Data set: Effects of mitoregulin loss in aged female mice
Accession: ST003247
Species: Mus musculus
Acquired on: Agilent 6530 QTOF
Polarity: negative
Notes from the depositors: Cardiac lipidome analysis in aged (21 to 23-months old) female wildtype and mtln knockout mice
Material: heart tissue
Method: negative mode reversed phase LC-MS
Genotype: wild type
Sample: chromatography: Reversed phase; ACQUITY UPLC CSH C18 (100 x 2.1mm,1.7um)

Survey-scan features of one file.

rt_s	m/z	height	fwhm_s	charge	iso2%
442	810.6	1.4e4	6	1	-
442	887.6	2.9e3	6	1	15
442	791.5	2.8e3	8	-	-
443	714.5	1.6e4	6	1	8
443	1512.0	2.0e3	5	1	-
443	1499.1	1.4e3	5	1	-
443	1530.1	8.2e2	6	1	-
443	1554.1	9.6e2	6	1	-
444	1538.1	1.1e3	6	1	-
444	1462.0	1.1e3	5	1	-
445	746.5	8.1e5	6	1	11
445	1494.0	3.0e4	5	1	-
446	1524.0	1.5e3	5	1	-
447	776.5	2.8e4	6	1	9
447	840.6	5.8e3	6	1	15
448	1520.0	6.0e3	5	1	-
448	1488.0	6.2e2	5	1	-
448	740.5	1.2e4	6	1	10
449	866.6	1.1e3	9	1	-
450	772.5	3.5e5	6	1	10
450	1546.1	4.2e3	4	1	-
450	1515.1	6.1e2	6	-	-
450	1207.8	9.4e2	5	1	-
451	812.6	4.5e3	6	1	15
452	786.6	5.4e3	5	1	-
452	1175.8	4.2e3	5	1	30
452	719.3	1.0e3	6	1	-
453	838.6	6.7e3	5	1	-
453	816.6	3.1e3	6	1	-
453	761.5	2.9e3	6	-	-
453	848.6	1.5e3	5	1	-
453	491.4	7.7e2	8	-	-
454	1606.1	1.2e3	5	1	-
455	881.6	2.7e4	3	-	-
455	764.5	1.7e4	9	1	12
455	709.6	1.2e3	6	1	-
455	946.6	8.3e2	12	1	-
455	1598.1	5.3e2	7	1	-
457	878.6	1.2e6	9	1	16
457	868.6	6.6e2	9	-	-
458	798.5	1.6e3	6	1	27
458	952.6	6.6e2	6	-	-
459	1609.2	1.3e3	6	1	-
460	722.5	8.4e4	6	1	7
460	1556.1	1.4e3	5	1	-
460	775.6	1.8e4	8	1	10
460	904.6	2.5e3	6	1	19
461	1612.2	5.8e3	5	1	-
462	752.5	3.1e3	6	1	9
462	1582.1	1.3e3	6	1	-
463	778.6	1.5e5	6	1	7
463	748.5	9.2e4	7	1	8
463	1512.1	7.5e2	4	1	-
463	1482.1	5.3e2	5	1	-
463	814.6	7.4e2	6	-	-
465	1538.1	1.3e3	6	1	-
465	1638.2	2.6e3	6	1	-
467	804.6	3.6e5	6	1	9
467	774.5	1.8e4	5	-	-
467	1564.2	3.9e3	5	1	-
467	872.6	7.6e2	7	1	-
468	801.6	1.1e4	6	1	10
468	698.5	1.7e4	4	1	8
468	751.5	2.2e3	6	-	-
468	818.6	2.1e3	6	1	17
468	728.5	6.8e2	5	1	-
469	760.5	1.7e4	5	1	-
470	1614.2	3.7e3	4	1	-
470	1688.2	6.6e2	5	1	-
470	922.6	5.7e2	4	-	-
471	854.6	4.8e5	6	1	12
471	1664.2	5.5e3	4	1	-
471	1550.1	1.7e3	6	1	-
471	625.4	5.8e2	10	-	-
472	443.2	2.2e3	9	1	17
472	1690.2	9.2e2	6	1	-
473	1600.1	2.4e4	5	1	-
473	794.5	3.4e3	4	-	-
473	1624.1	6.5e2	10	1	-
474	880.6	3.5e4	9	1	11
475	1626.1	3.7e3	6	1	-
475	1582.1	1.0e5	5	1	-
475	582.5	4.9e3	7	1	9
476	790.5	1.5e6	8	1	14
477	816.6	7.5e3	6	1	15
477	1608.1	8.8e2	6	1	-
477	859.5	5.7e2	10	-	-
478	775.5	1.2e4	6	1	12
479	1576.1	5.7e3	5	1	-
479	1640.2	6.3e2	6	1	-
480	862.6	8.7e3	6	1	-
480	748.5	7.5e3	6	1	-
481	830.6	2.6e5	6	1	9
481	1616.2	1.5e3	5	1	-
482	898.6	5.8e2	6	1	-
483	716.5	7.4e3	6	1	9
483	608.5	5.4e3	5	1	8
484	892.6	1.1e4	6	1	14
484	585.3	9.8e2	14	1	-
484	689.5	6.6e2	4	-	-
485	690.5	9.1e2	12	1	-
485	1552.1	1.5e3	5	1	-
485	736.5	1.1e3	7	1	-
486	801.6	1.3e3	7	-	-
486	1558.1	1.3e3	6	1	-
487	789.6	3.5e3	11	-	-
487	762.5	3.0e3	12	1	-
487	766.5	6.1e5	6	1	10
487	1534.1	1.3e4	5	1	-
487	691.3	6.6e3	8	1	-
488	834.5	1.4e3	9	1	-
489	864.6	3.4e3	8	1	18
489	1560.1	1.8e3	6	1	-
490	792.6	3.8e4	6	1	9
491	906.6	1.9e3	6	1	23
491	1602.1	6.1e2	8	1	-
492	581.5	9.1e4	6	1	5
492	880.6	3.8e4	6	1	11
492	788.6	3.7e3	7	-	-
493	571.5	6.1e3	4	1	-
493	649.5	2.3e3	4	1	-
493	573.5	2.2e3	4	1	-
493	1303.1	1.4e3	4	1	-
493	689.5	1.3e3	4	-	-
494	663.4	1.1e5	4	1	4
494	598.5	2.2e4	4	1	6
494	818.6	2.6e3	9	1	17
494	584.5	1.0e3	8	-	-
495	856.6	1.7e4	7	1	12
495	126.9	6.4e3	5	-	-
495	1311.1	3.5e3	4	1	-
495	1279.1	8.8e2	4	1	-
495	764.6	3.9e3	8	1	-
495	838.6	1.4e3	7	1	-
495	1213.6	5.8e2	4	-	-
496	742.5	7.2e4	6	1	7
496	815.6	1.4e3	11	-	-
496	1610.1	9.0e2	6	1	-
496	1542.1	7.1e2	6	1	-
496	1586.1	6.8e2	6	1	-
496	1566.1	5.4e2	7	1	-
497	1518.1	3.3e3	5	1	-
497	902.5	7.8e2	6	1	-
497	1235.8	6.6e2	7	1	-
497	774.5	7.6e5	6	1	11
497	1550.1	1.7e4	4	1	-
498	750.5	5.3e3	6	1	-
498	780.6	1.7e3	11	1	-
498	1580.1	8.0e2	6	1	-
499	804.6	1.5e4	6	1	11
499	800.6	1.3e4	6	1	16
499	868.6	2.7e3	7	1	19
499	842.5	1.3e3	9	1	-
499	1576.1	6.4e2	6	1	-
502	678.4	9.5e2	5	-	-
503	596.5	1.4e3	6	1	-
504	840.6	1.5e3	7	1	-
504	710.5	7.5e2	6	1	-
504	814.6	7.0e2	8	-	-
504	628.6	8.7e2	6	-	-
504	674.5	7.2e2	7	1	-
506	866.6	6.9e2	9	1	-
507	844.6	1.7e3	7	1	-
507	792.6	8.2e4	6	1	9
507	860.5	5.6e2	6	1	-
508	827.6	9.0e2	10	-	-
509	768.6	6.6e3	6	1	12
509	882.6	6.1e3	7	1	16
509	906.6	5.2e3	6	1	18
510	700.5	6.5e3	7	1	-
511	622.5	5.9e2	6	-	-
512	750.5	9.2e4	6	1	8
512	816.6	2.1e3	7	1	-
512	1509.2	6.9e2	5	1	-
513	780.6	3.9e3	6	1	11
514	803.6	1.1e5	6	1	9
514	301.2	6.4e4	8	1	8
514	776.6	5.4e4	6	1	10
514	347.2	2.0e4	7	1	8
514	871.6	6.3e2	8	1	-
514	806.6	3.5e4	6	1	9
515	765.4	5.6e2	8	-	-
516	766.5	2.4e3	28	-	-
517	702.5	8.5e2	12	1	-
517	894.6	6.1e2	6	1	-
519	790.5	1.1e4	35	1	-
519	901.6	5.4e2	6	-	-
519	832.6	1.7e5	8	1	9
519	1620.2	9.6e2	6	1	-
520	855.7	1.2e4	7	1	13
520	753.6	2.1e3	6	1	-
521	726.5	3.1e4	6	1	9
521	900.6	8.3e2	9	-	-
522	829.6	1.8e4	8	1	11
522	788.6	3.7e3	7	1	-
522	779.6	2.2e3	7	-	-
522	756.6	6.5e2	6	1	-
522	595.5	6.3e2	7	-	-
523	794.6	6.9e3	6	1	12
523	1005.6	1.1e3	6	1	-
524	818.6	5.8e3	6	1	14
525	908.6	5.5e2	7	-	-
527	1185.7	7.1e2	8	1	-
527	858.6	8.0e3	9	1	13
529	729.6	1.1e3	7	1	-
529	718.5	3.1e3	6	-	-
530	610.5	2.8e4	6	1	7
530	692.4	1.1e4	7	1	8
530	627.5	2.6e3	7	1	10
530	600.5	2.1e3	7	1	-
530	678.5	7.0e2	8	1	-
531	776.6	4.6e3	8	1	-
531	602.5	7.7e2	7	-	-
533	800.6	1.2e3	6	1	-
535	744.6	1.6e4	7	1	-
537	704.5	7.0e2	4	1	-
538	718.5	1.1e4	6	1	9
539	636.6	1.7e4	6	1	8
539	653.5	2.3e3	6	1	-
539	794.6	1.8e3	7	1	15
539	875.7	1.3e3	6	1	-
539	918.7	6.6e2	6	1	-
541	817.6	1.5e4	6	1	12
541	892.6	8.0e2	7	1	-
541	825.6	7.5e2	6	-	-
541	770.6	1.9e3	9	1	-
544	846.6	1.3e3	9	1	-
546	688.6	9.7e2	7	1	-
547	828.6	4.0e3	7	1	-
548	802.6	8.6e4	6	1	11
548	843.7	5.3e3	9	1	14
548	677.5	1.4e3	10	-	-
549	609.6	4.2e5	6	1	6
549	626.5	8.3e3	8	1	-
549	599.5	4.2e3	9	1	-
549	778.6	3.9e3	8	1	-
549	601.5	1.5e3	9	1	-
549	870.6	8.3e2	8	1	-
549	691.5	6.9e4	8	1	5
550	678.5	6.7e2	11	-	-
551	126.9	2.7e3	16	-	-
557	624.6	2.7e3	7	1	-
558	706.5	2.9e3	5	1	-
558	702.5	1.7e3	8	1	-
558	738.5	1.6e3	5	1	-
560	656.6	1.2e3	8	1	-
562	728.6	3.7e3	8	1	-
563	925.7	6.8e2	9	1	-
563	857.7	7.5e4	6	1	10
563	778.6	1.7e4	6	1	-
564	805.6	3.3e3	7	-	-
565	1644.3	5.9e2	6	1	-
566	831.7	1.4e5	7	1	10
566	650.6	3.2e3	6	1	14
566	732.5	7.7e2	8	-	-
566	1618.3	6.4e2	6	1	-
566	899.6	1.1e3	9	1	-
568	860.6	4.9e3	9	1	16
569	730.6	1.1e3	10	1	-
571	780.6	2.1e3	15	1	14
572	585.3	2.6e3	10	1	28
573	754.6	4.1e3	7	1	-
576	705.5	6.0e2	5	-	-
579	687.5	6.3e2	7	-	-
581	756.6	9.3e2	7	1	-
582	854.7	1.4e3	6	1	-
583	638.6	4.1e4	6	1	7
583	628.5	3.0e3	7	1	-
584	720.5	3.0e4	7	1	7
584	655.6	3.7e3	8	1	12
584	630.5	1.3e3	7	1	-
584	706.6	1.1e3	7	-	-
585	833.7	1.5e3	9	1	-
585	828.7	2.8e3	6	1	-
585	910.6	8.4e2	5	1	-
588	772.5	8.5e3	6	1	-
588	680.6	1.2e3	7	-	-
588	707.6	1.4e3	8	1	-
588	871.7	5.6e2	8	1	-
589	527.4	4.7e4	6	1	6
589	690.6	1.7e4	6	1	11
590	681.6	2.4e3	9	1	-
591	664.6	3.9e4	6	1	8
591	845.7	3.1e4	7	1	10
592	746.5	1.0e4	11	1	10
592	913.7	8.7e2	9	1	-
592	732.6	7.1e2	10	-	-
598	820.6	8.8e2	9	1	-
600	627.6	2.8e3	7	1	-
601	637.6	7.4e4	6	1	7
601	705.6	1.1e3	8	1	-
601	629.6	1.0e3	7	1	-
602	719.5	4.6e4	7	1	6
602	654.6	4.4e3	8	1	-
605	710.6	7.5e2	8	1	-
606	793.5	6.6e2	9	-	-
607	730.6	6.8e2	8	1	-
609	734.5	8.0e3	6	1	9
609	652.6	5.3e3	6	1	-
610	766.5	2.4e3	10	1	14
610	684.6	1.2e3	10	1	-
610	842.7	1.1e3	7	1	-
610	669.6	9.4e2	14	-	-
610	756.6	8.6e2	9	-	-
610	642.6	7.9e2	6	1	28
610	924.6	5.4e2	4	-	-
612	786.5	5.4e2	8	1	-
613	704.6	6.5e2	6	-	-
615	668.6	1.6e3	8	-	-
616	859.7	4.5e4	7	1	11
616	678.6	2.2e4	6	1	8
616	695.6	2.2e3	6	1	-
616	927.7	9.2e2	10	1	-
616	670.6	7.1e2	7	-	-
616	746.6	6.4e2	9	1	-
622	760.5	9.8e3	12	1	-
622	888.7	7.1e2	4	-	-
622	875.6	5.5e2	14	-	-
623	850.6	1.0e4	11	-	-
623	791.5	5.3e3	14	1	12
623	762.5	4.1e3	14	1	18
623	746.5	2.4e3	15	1	-
623	788.5	1.7e3	14	-	-
623	831.6	1.1e3	14	-	-
623	772.5	9.7e2	14	1	-
623	805.6	8.5e2	14	-	-
623	803.6	8.0e2	14	-	-
623	876.6	7.3e2	15	-	-
623	856.6	6.0e2	7	-	-
625	347.2	9.7e2	7	-	-
625	905.5	6.4e2	6	1	-
625	907.5	6.2e2	4	-	-
625	443.2	4.2e3	6	1	19
625	301.2	7.1e2	6	-	-
626	126.9	1.1e4	10	-	-
627	457.3	7.4e3	4	1	5
627	377.3	1.8e3	6	1	24
627	124.0	7.5e2	6	-	-
628	833.4	1.5e3	10	1	-
628	726.6	6.4e2	7	1	-
630	709.6	1.3e4	5	1	10
630	682.6	1.1e4	4	-	-
630	780.5	1.4e3	9	1	-
630	771.6	5.5e2	9	1	-
630	774.5	1.1e5	5	1	7
630	698.6	8.1e2	9	1	-
631	683.6	1.1e4	7	1	17
631	760.6	1.1e3	6	1	-
631	1007.7	6.7e2	8	1	-
632	692.6	4.6e4	6	1	9
632	878.6	1.3e4	8	1	19
632	790.5	1.2e4	14	-	-
632	656.6	5.7e3	7	1	-
632	851.6	5.3e3	9	1	12
632	658.6	2.2e3	8	1	-
632	766.5	2.1e3	14	-	-
632	804.6	2.0e3	14	-	-
632	914.7	1.5e3	6	1	-
632	802.6	1.5e3	15	-	-
632	830.6	1.4e3	14	-	-
632	854.6	3.2e3	9	1	-
632	861.7	2.7e3	6	1	14
632	826.6	2.0e3	7	1	-
632	778.6	1.3e3	9	1	-
632	832.6	1.0e3	9	1	-
632	874.6	9.9e2	15	-	-
632	789.5	8.8e2	15	-	-
632	834.6	7.7e2	7	-	-
632	800.6	6.7e2	6	1	-
633	748.5	9.7e4	8	1	6
633	856.7	5.8e3	5	1	22
634	666.6	8.5e4	6	1	6
634	734.6	1.6e3	7	1	-
634	938.6	6.3e2	9	1	-
634	846.7	5.3e2	14	-	-
641	692.6	1.5e4	6	-	-
641	873.7	1.1e3	10	1	-
648	777.5	8.9e2	8	-	-
650	750.5	1.7e3	7	1	-
651	665.6	1.1e3	6	-	-
652	747.5	2.9e3	6	-	-
654	794.6	1.9e3	7	1	-
654	788.5	1.6e3	9	1	-
654	712.6	6.7e2	11	-	-
657	672.6	7.1e2	7	1	-
658	762.5	3.8e4	7	1	8
658	680.6	2.3e4	7	1	9
658	697.6	2.2e3	7	1	-
658	670.6	1.7e3	7	1	-
658	748.6	6.5e2	7	1	-
659	1009.7	7.0e2	9	-	-
662	668.6	6.2e2	8	1	-
664	706.6	7.1e2	7	1	-
665	795.6	8.4e2	7	1	-
676	785.5	8.8e2	5	1	-
676	703.6	6.5e2	6	-	-
680	686.6	8.0e2	8	1	-
681	694.6	3.0e4	6	1	9
681	684.6	2.0e3	8	1	-
681	762.6	6.5e2	9	1	-
